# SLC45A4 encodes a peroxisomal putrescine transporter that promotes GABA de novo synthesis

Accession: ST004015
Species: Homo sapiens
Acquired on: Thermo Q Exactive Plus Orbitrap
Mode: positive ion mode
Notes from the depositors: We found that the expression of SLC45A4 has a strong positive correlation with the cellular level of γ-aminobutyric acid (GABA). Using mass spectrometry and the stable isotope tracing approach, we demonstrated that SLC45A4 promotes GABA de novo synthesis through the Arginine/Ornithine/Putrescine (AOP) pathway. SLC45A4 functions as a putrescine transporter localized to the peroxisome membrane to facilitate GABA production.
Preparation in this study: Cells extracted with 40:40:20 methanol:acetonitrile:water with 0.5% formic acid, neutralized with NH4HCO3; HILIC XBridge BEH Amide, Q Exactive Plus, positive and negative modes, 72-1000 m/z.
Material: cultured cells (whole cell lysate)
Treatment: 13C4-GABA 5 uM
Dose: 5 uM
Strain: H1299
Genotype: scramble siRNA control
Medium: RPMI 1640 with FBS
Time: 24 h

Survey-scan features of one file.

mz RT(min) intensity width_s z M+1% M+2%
419.274 8.32 3.2e5 104 - - -
280.091 8.33 8.1e5 6 1 9 -
104.107 8.34 7.5e5 7 1 6 -
258.110 8.35 5.9e6 7 1 9 1
136.078 8.40 4.8e5 5 - - -
180.978 8.49 4.9e5 36 - - -
262.981 8.51 4.7e5 35 1 7 -
222.005 8.53 8.5e5 37 1 7 -
216.063 8.59 5.8e5 6 1 6 -
189.087 8.60 3.3e5 7 - - -
184.045 8.72 3.2e5 62 - - -
268.010 8.77 3.7e5 10 1 8 -
192.024 8.79 6.5e5 6 - - -
355.042 8.79 4.9e5 5 1 12 -
246.028 8.79 3.6e5 8 - - -
333.060 8.81 1.2e6 5 1 12 2
170.042 8.81 7.8e5 4 1 6 -
480.113 8.81 6.2e5 4 1 17 -
148.060 8.82 5.7e7 7 1 6 1
130.050 8.82 6.3e6 6 1 5 1
84.045 8.82 3.2e6 6 - - -
102.055 8.82 1.4e6 6 1 6 -
227.033 8.82 1.0e6 8 - - -
122.081 8.82 6.2e5 62 1 6 -
493.090 8.86 5.7e5 6 1 18 -
330.072 8.87 4.4e6 8 1 11 4
346.046 8.87 5.3e5 6 1 11 13
308.090 8.89 2.0e7 8 1 11 4
144.982 8.90 7.1e5 10 1 5 44
323.101 8.90 4.5e5 8 1 13 -
345.083 8.90 3.4e5 8 1 12 -
615.173 8.90 3.3e5 6 1 27 10
306.075 8.91 7.1e5 9 1 10 -
346.037 8.93 4.1e5 11 1 11 -
391.233 8.94 5.3e5 12 - - -
352.054 8.94 3.5e5 15 - - -
98.976 8.97 3.5e5 66 - - -
134.045 8.99 9.5e5 16 - - -
144.982 9.08 3.4e5 88 - - -
200.023 9.13 2.6e6 63 1 7 -
241.049 9.17 1.2e6 63 - - -
222.005 9.19 1.1e6 43 - - -
158.012 9.19 7.9e5 75 - - -
338.967 9.21 3.5e5 27 - - -
180.978 9.28 6.6e5 43 - - -
262.981 9.33 8.4e5 86 - - -
142.938 9.50 4.1e5 12 - - -
257.932 9.60 3.6e5 17 - - -
348.070 9.64 8.4e5 11 1 10 -
608.088 9.69 6.8e5 7 1 19 -
630.070 9.69 3.1e5 7 1 20 -
664.115 9.76 1.3e6 8 1 23 5
136.062 9.78 1.3e6 13 1 6 -
156.077 9.78 6.9e5 33 1 7 -
123.055 9.79 9.5e5 19 1 7 -
305.097 9.89 6.3e5 7 1 12 -
212.043 9.97 3.8e5 8 - - -
128.953 10.28 5.9e5 70 - - -
428.036 10.42 6.8e5 24 1 11 -
218.984 10.95 3.5e5 110 - - -
322.076 11.16 1.9e6 9 1 12 3
344.058 11.16 8.0e5 9 1 12 -
419.274 11.20 3.8e5 156 1 23 -
259.960 11.34 3.2e5 263 - - -
262.906 11.36 4.5e5 79 - - -
142.948 11.36 1.1e6 305 - - -
196.189 11.47 8.6e5 33 1 9 -
180.161 11.50 1.9e6 36 1 7 -
508.002 11.55 9.3e5 19 1 11 4
136.062 11.60 9.4e5 132 1 6 -
193.129 11.84 6.2e6 29 1 6 -
185.076 11.84 3.2e5 31 - - -
184.073 11.87 5.9e6 32 - - -
215.111 11.87 4.6e5 34 - - -
206.055 11.87 4.6e5 36 - - -
129.158 11.95 3.8e5 40 - - -
175.119 11.97 5.2e6 35 - - -
120.102 11.99 3.7e5 43 - - -
130.097 12.04 4.4e5 39 - - -
176.122 12.04 3.4e5 35 - - -
122.108 12.49 4.9e5 35 - - -
139.135 12.51 1.2e6 36 1 4 -
155.163 12.76 5.6e5 18 - - -
222.005 12.85 6.2e5 109 - - -
242.641 13.34 5.2e5 12 2 24 -
262.981 15.49 7.9e5 135 - - -
180.978 15.61 4.2e5 125 - - -
146.165 15.69 3.8e6 28 - - -
164.930 15.88 6.5e5 373 - - -
115.123 18.54 6.4e5 50 1 8 -
111.092 18.57 7.2e5 51 - - -
406.279 18.86 9.7e5 85 - - -
130.159 19.45 7.8e5 71 - - -
102.128 20.59 5.7e5 63 - - -
88.112 21.14 7.0e5 45 1 6 -
